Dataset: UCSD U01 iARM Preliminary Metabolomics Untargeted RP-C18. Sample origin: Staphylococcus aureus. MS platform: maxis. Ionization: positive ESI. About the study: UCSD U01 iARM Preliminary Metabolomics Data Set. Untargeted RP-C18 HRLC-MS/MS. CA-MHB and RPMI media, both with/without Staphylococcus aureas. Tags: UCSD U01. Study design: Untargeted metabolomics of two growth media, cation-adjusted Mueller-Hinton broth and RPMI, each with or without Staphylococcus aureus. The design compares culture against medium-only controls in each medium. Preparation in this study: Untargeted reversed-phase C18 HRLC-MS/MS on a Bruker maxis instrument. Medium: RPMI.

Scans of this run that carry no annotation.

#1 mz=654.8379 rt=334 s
114.092	100
198.113	30
199.107	27
211.147	25
213.159	99
216.122	25
217.129	36
227.103	30
234.134	32
241.156	61
245.122	31
342.180	24
344.179	48
426.217	27
474.741	98
475.243	73
475.750	26
583.325	29

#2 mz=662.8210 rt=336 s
114.092	72
169.135	30
183.147	36
197.130	26
211.184	30
213.155	27
217.127	28
223.143	31
245.110	46
417.218	27
433.185	30
483.229	36
531.254	28
553.269	57
602.794	70
603.304	100
603.799	29
605.804	30

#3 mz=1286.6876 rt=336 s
314.185	13
344.181	21
455.262	24
456.264	13
472.239	33
472.291	13
583.321	100
584.323	32
779.437	20
781.459	15
782.460	11
823.471	13
907.493	24
908.498	18
926.497	85
927.501	49
928.503	13
1124.627	13

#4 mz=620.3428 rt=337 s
188.141	9
245.112	8
289.943	8
331.951	13
351.206	10
351.959	9
353.956	7
373.964	14
393.971	20
413.975	21
415.973	16
455.983	18
457.983	9
475.993	21
477.988	45
540.006	100
541.009	11
558.016	31

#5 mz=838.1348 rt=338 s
185.090	22
197.127	26
223.144	19
230.113	28
245.112	100
246.114	30
337.214	26
342.182	31
344.179	20
455.264	23
583.328	39
584.328	23
644.023	22
653.365	31
793.423	20
821.422	70
822.422	32
827.438	21

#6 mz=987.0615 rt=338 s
120.083	11
245.112	100
246.115	14
337.216	9
342.178	10
355.159	10
373.168	12
427.275	14
456.273	10
472.293	9
583.322	28
584.318	12
620.267	10
638.339	9
827.432	21
828.434	18
984.481	37
985.482	23

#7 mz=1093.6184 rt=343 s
199.107	15
227.100	21
228.103	7
229.118	8
314.184	8
342.183	8
344.180	100
345.183	21
454.228	9
472.239	11
583.324	15
584.323	13
638.347	7
926.499	39
927.497	20
928.503	8
1032.598	11
1033.610	9

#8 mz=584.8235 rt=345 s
98.099	32
140.144	26
183.150	20
197.165	100
204.137	22
217.131	26
225.159	40
229.152	26
230.114	62
245.127	19
263.140	20
303.206	42
331.201	40
342.176	31
360.190	18
399.194	18
455.262	17
474.744	23

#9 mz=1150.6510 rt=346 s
225.159	19
322.212	12
342.180	18
427.270	10
455.261	37
456.268	11
472.238	26
472.288	13
555.327	13
583.323	100
584.325	35
585.325	17
807.475	36
808.477	19
926.498	81
927.500	37
928.510	11
1150.650	48

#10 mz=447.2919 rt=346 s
138.129	6
158.099	5
176.064	6
183.107	4
188.072	10
209.177	5
224.139	5
227.011	5
237.196	5
278.229	4
310.691	5
338.872	5
339.696	5
342.119	5
390.229	5
401.864	4
445.222	4
447.292	100

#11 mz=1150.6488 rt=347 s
225.158	20
322.212	10
342.179	20
344.181	9
345.182	9
455.266	31
456.268	13
472.242	16
555.326	10
583.322	100
584.324	31
807.475	38
808.478	16
809.476	9
926.498	91
927.501	67
928.507	13
1150.651	31

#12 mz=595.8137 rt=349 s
120.083	8
140.144	84
141.146	18
183.148	9
204.137	61
205.139	11
213.085	13
217.133	20
218.138	10
229.154	9
230.114	28
245.134	12
263.139	17
303.205	100
304.208	22
331.200	27
337.217	19
359.239	8

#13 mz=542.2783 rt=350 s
120.083	40
136.076	98
138.127	69
155.081	60
183.150	90
184.153	37
188.142	46
213.085	84
217.132	70
229.155	48
252.130	45
284.158	52
285.196	46
312.155	49
337.224	100
408.193	39
448.221	43
475.218	43

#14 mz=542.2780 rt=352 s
136.075	6
138.128	84
139.132	12
155.080	6
166.123	7
188.144	23
213.088	7
217.134	9
229.153	46
230.157	8
263.137	6
285.195	100
286.199	17
313.188	19
314.188	6
428.246	7
444.281	12
447.223	6

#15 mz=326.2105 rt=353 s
100.040	8
103.054	9
121.064	7
151.050	7
168.081	43
169.088	17
170.095	31
178.157	15
196.007	7
212.144	100
213.145	12
224.140	12
271.145	9
273.132	8
278.235	8
282.145	14
324.199	14
326.210	88

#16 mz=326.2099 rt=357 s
81.041	4
105.064	4
109.093	4
135.175	4
168.081	39
170.096	11
171.102	9
178.157	9
210.126	17
212.142	100
213.148	12
217.155	4
250.251	7
261.105	4
282.146	19
283.149	5
324.194	25
326.210	83

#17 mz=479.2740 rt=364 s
120.084	16
132.101	16
140.145	62
141.149	26
155.083	17
156.088	23
204.136	34
205.140	15
211.145	13
217.133	56
229.155	40
230.156	18
245.128	38
303.205	100
304.204	25
331.198	53
332.208	14
399.203	14

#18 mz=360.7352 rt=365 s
103.054	29
105.068	16
107.051	24
117.073	12
131.048	22
140.144	50
146.062	12
168.079	16
170.100	16
171.093	14
212.142	100
213.146	31
253.226	49
254.225	12
260.240	13
269.140	13
281.223	22
316.135	24

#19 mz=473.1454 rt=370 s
106.059	8
132.012	8
132.119	8
165.101	8
173.125	8
178.082	8
205.023	21
229.121	8
246.145	11
253.063	11
253.113	8
259.242	9
279.171	10
296.165	8
409.174	32
410.179	8
417.085	11
473.146	100

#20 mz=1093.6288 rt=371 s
245.112	8
267.207	27
342.179	17
373.170	16
427.265	12
455.264	31
456.269	12
472.285	15
583.323	87
584.324	33
608.380	9
721.462	9
827.429	100
828.431	66
829.437	22
849.518	41
850.524	22
1093.629	42

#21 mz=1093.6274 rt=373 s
99.909	13
140.142	18
154.093	12
267.211	30
373.183	16
455.263	44
472.296	14
499.281	25
583.327	74
584.326	34
585.343	13
721.460	16
721.511	15
827.422	100
828.434	32
849.526	28
850.518	18
1093.623	21

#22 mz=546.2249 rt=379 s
107.967	8
133.064	10
140.146	9
143.060	11
144.075	8
154.158	9
156.078	9
171.044	46
182.062	10
199.076	100
200.077	13
220.136	8
244.119	9
256.097	17
257.099	11
358.210	9
472.215	9
494.004	9

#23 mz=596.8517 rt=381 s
140.143	38
199.108	22
227.103	63
229.118	29
239.210	36
240.213	17
267.201	16
326.169	18
342.181	100
344.182	43
345.176	24
361.230	19
375.239	17
427.267	30
428.277	16
455.270	45
472.292	20
583.323	32

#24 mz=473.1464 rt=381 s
140.146	4
181.004	5
188.141	8
195.118	6
205.024	6
227.005	4
256.131	4
280.224	4
290.016	4
292.112	4
409.173	100
410.176	26
410.232	4
411.182	8
427.178	5
428.189	5
465.204	4
473.145	92

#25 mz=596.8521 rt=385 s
120.081	59
140.144	77
195.112	31
199.107	100
217.134	30
227.102	71
229.117	62
239.211	58
245.127	58
267.206	51
342.180	74
343.186	57
344.181	80
364.250	20
427.270	31
455.261	62
456.267	22
583.321	80

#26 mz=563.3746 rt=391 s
140.143	7
147.003	5
175.047	4
180.978	4
203.138	4
266.991	4
310.092	4
318.274	4
349.955	4
376.070	4
376.266	4
377.335	4
390.217	4
393.247	4
421.245	4
539.020	4
555.329	4
563.376	100

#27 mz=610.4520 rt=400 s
84.949	16
86.098	24
140.141	47
154.166	19
169.138	14
176.064	18
215.138	18
225.196	97
234.156	14
239.210	33
253.191	100
253.225	23
254.196	18
257.128	17
321.011	14
326.207	19
366.275	46
446.152	14

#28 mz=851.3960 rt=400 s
68.013	5
82.951	5
183.153	5
229.115	6
233.077	4
295.195	4
386.074	5
417.288	5
437.192	100
438.198	24
439.197	19
442.941	6
490.802	5
506.391	5
584.290	5
589.844	6
634.662	6
730.468	5

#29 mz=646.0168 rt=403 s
84.046	12
120.084	13
135.004	13
140.150	11
189.166	9
199.105	13
204.133	9
214.105	10
239.212	9
245.153	10
246.126	9
267.205	9
280.698	11
342.179	26
344.184	21
399.119	9
546.007	11
644.006	100

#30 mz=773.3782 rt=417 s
175.015	11
193.025	5
227.046	3
231.077	9
249.088	4
275.068	5
331.129	100
332.132	18
333.132	5
387.191	65
388.193	18
409.174	3
437.193	4

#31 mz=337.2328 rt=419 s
93.065	11
97.078	11
123.084	9
129.050	10
146.067	10
146.095	9
148.109	9
161.105	9
188.071	13
198.142	9
206.120	11
208.094	9
216.997	9
220.106	10
244.206	10
249.060	9
264.107	10
337.236	100

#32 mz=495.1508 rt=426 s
119.087	6
144.048	6
146.906	7
160.085	7
161.024	6
235.094	7
257.137	6
269.070	10
303.120	9
308.255	7
317.190	6
382.119	9
385.198	7
437.191	100
438.197	34
439.196	10
453.152	7
493.179	7

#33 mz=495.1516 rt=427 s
120.987	10
138.127	9
156.914	9
171.028	9
178.077	9
191.066	9
237.205	9
255.057	9
303.114	9
328.008	11
328.206	12
334.201	9
378.363	9
384.135	9
437.194	100
437.286	9
438.197	14
446.345	10

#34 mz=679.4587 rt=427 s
102.058	6
168.859	5
176.067	5
218.109	6
218.934	6
222.882	5
293.167	7
294.212	5
303.120	6
371.059	5
371.259	5
405.166	5
426.036	6
437.192	17
512.003	6
581.018	5
581.358	5
679.459	100

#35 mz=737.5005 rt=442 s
89.059	7
90.068	4
115.072	4
117.090	9
133.091	7
208.175	4
216.924	4
230.119	5
233.159	4
237.159	4
285.195	4
431.243	4
437.196	7
438.195	4
577.072	4
584.997	4
718.536	5
737.499	100

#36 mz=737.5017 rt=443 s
114.113	10
115.040	13
117.997	10
165.030	10
200.129	9
261.128	7
276.164	9
420.931	8
431.193	10
437.193	12
544.007	8
547.053	9
583.220	8
676.004	26
681.037	9
691.340	8
735.444	9
737.501	100

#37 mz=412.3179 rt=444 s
91.056	12
93.069	6
100.076	7
107.086	31
115.049	6
119.032	7
119.086	100
125.031	6
126.089	5
133.066	21
148.111	5
153.115	7
170.125	6
184.136	5
192.166	5
222.909	6
320.249	6
321.256	6

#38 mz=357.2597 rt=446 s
78.047	7
85.030	8
92.060	8
157.086	7
164.124	9
179.129	9
190.034	7
191.055	8
241.103	7
247.932	9
279.096	12
296.297	7
297.166	7
299.160	7
303.702	7
321.157	8
336.232	8
357.259	100

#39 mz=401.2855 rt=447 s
98.093	7
105.036	7
120.083	7
123.106	7
145.079	7
168.083	9
182.970	7
228.001	7
235.155	8
268.171	7
287.156	8
295.158	7
307.166	7
308.146	7
316.224	7
394.869	7
399.330	8
401.288	100

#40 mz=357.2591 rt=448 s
143.074	16
149.027	15
162.129	15
167.117	13
182.108	14
195.149	19
208.109	12
222.909	14
246.217	12
270.213	12
293.143	13
296.293	18
300.158	16
307.159	14
337.206	12
355.315	21
355.690	13
357.258	100

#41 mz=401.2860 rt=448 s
84.094	13
85.112	11
98.995	9
120.153	10
124.123	11
129.107	8
147.078	9
165.935	10
174.146	9
201.156	9
207.155	9
224.163	12
239.168	8
251.009	9
296.295	62
297.295	18
348.384	10
401.289	100

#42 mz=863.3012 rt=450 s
115.961	3
173.138	3
205.012	3
235.012	3
242.284	59
243.216	3
243.286	14
270.148	3
352.996	3
370.210	3
371.155	4
381.277	3
477.982	3
622.027	100
623.031	15
667.617	2
701.406	2
782.914	3

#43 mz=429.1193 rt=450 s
86.094	15
99.992	15
115.074	14
121.105	13
138.012	16
162.129	18
181.101	13
208.138	16
226.140	17
240.162	15
242.147	12
371.159	100
372.163	44
373.157	16
390.181	16
398.194	12
427.143	28
427.358	13

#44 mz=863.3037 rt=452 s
135.002	12
175.034	9
242.285	31
243.284	21
246.023	8
262.953	10
276.054	9
309.166	9
371.165	9
380.232	9
475.995	9
486.904	9
517.117	8
622.027	100
622.910	10
623.037	14
697.049	8
801.096	8

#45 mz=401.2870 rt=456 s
103.065	6
116.974	6
119.084	6
120.103	6
125.099	10
132.101	6
133.970	7
172.109	7
190.124	7
194.070	7
253.887	7
271.227	6
283.263	100
284.266	25
322.895	7
393.429	7
399.314	9
401.286	94

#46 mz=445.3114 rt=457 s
85.991	9
164.929	13
176.122	8
225.015	10
235.149	8
252.160	8
273.254	8
291.243	8
311.147	9
315.159	8
350.271	8
360.302	8
363.198	9
377.355	9
399.231	14
441.521	9
443.354	11
445.308	100

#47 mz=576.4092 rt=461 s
91.055	15
121.064	37
133.086	33
147.083	45
149.022	16
165.092	22
167.108	15
177.109	19
209.117	25
233.190	60
234.192	42
259.201	20
277.216	100
278.222	20
279.218	15
447.257	19
559.382	29
560.382	18

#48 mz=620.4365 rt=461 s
269.937	6
289.942	7
309.950	6
331.953	14
333.949	7
351.961	10
353.956	7
393.969	27
413.975	16
415.973	17
455.989	17
457.983	10
475.993	21
477.987	34
478.986	7
540.005	100
541.010	14
558.018	28

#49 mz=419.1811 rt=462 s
87.047	4
119.088	4
141.088	6
146.982	20
157.121	4
158.973	4
186.100	4
203.044	9
221.054	23
239.122	4
264.192	4
285.107	7
291.287	4
298.302	4
313.322	4
321.142	31
322.145	6
419.182	100

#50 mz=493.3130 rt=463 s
133.087	13
175.037	21
177.982	13
183.099	15
183.153	12
220.172	10
223.158	12
246.223	11
263.138	11
268.123	12
287.082	12
325.163	11
330.910	11
343.120	10
351.150	16
376.822	12
448.267	14
493.314	100

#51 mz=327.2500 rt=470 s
79.056	1
92.914	1
104.068	1
107.089	1
120.908	1
129.070	1
133.063	3
161.096	2
184.204	1
186.224	6
227.107	1
275.870	1
276.005	1
277.102	1
295.780	1
320.384	1
325.195	1
327.250	100

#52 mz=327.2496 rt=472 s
107.089	5
109.098	4
148.086	4
165.106	4
184.202	3
186.221	12
194.147	4
220.127	3
226.110	4
234.129	4
243.021	4
267.257	3
280.105	4
283.316	5
284.132	3
308.167	3
324.225	4
327.250	100

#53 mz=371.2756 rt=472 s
95.090	3
124.088	3
133.103	4
140.106	3
153.075	3
164.925	4
200.109	5
209.131	3
230.191	3
283.258	3
284.162	3
289.083	3
305.753	3
324.329	6
336.166	3
344.391	3
349.345	3
371.275	100

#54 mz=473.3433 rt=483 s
71.090	3
85.074	3
119.085	3
133.092	4
147.078	4
163.036	5
198.859	3
211.082	3
219.076	4
220.133	4
226.933	4
273.037	4
290.125	4
310.989	4
454.505	3
471.149	4
471.330	5
473.343	100

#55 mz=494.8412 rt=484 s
80.058	19
89.061	47
105.068	16
131.075	18
133.087	100
140.070	24
144.080	27
155.020	16
177.112	87
221.137	24
224.240	15
245.134	15
283.176	17
285.239	15
287.148	16
333.189	25
391.190	18
481.261	22

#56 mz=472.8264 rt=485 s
80.054	14
89.061	45
102.072	13
132.083	13
133.086	100
134.088	15
144.077	36
158.097	12
176.061	12
177.112	26
221.136	19
287.146	15
322.345	12
325.309	27
375.193	12
420.224	12
437.228	22
463.254	13

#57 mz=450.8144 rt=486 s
89.061	63
102.068	64
131.073	33
133.086	100
166.091	23
177.111	58
179.119	23
199.095	35
217.105	24
221.136	35
261.057	24
289.163	28
333.187	29
375.190	28
377.222	25
437.236	51
438.244	24
449.202	32

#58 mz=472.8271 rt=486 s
85.108	47
89.059	93
102.070	47
122.068	40
133.089	100
158.122	61
166.088	80
173.973	42
177.112	97
217.108	61
269.916	44
325.306	46
326.305	57
339.198	42
371.132	39
391.782	41
435.219	43
471.318	46

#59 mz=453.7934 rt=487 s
89.060	44
121.068	34
130.121	38
133.086	61
137.136	35
144.096	57
161.022	33
174.152	45
177.111	58
188.945	34
193.038	35
304.160	43
311.259	40
372.313	38
389.951	35
437.238	39
440.406	39
453.792	100

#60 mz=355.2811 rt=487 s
85.050	5
99.060	5
117.072	6
123.078	5
124.088	5
135.002	6
137.061	6
165.116	5
189.119	6
195.187	5
197.159	6
230.137	20
232.104	5
299.191	6
300.206	6
305.878	6
353.361	7
355.281	100
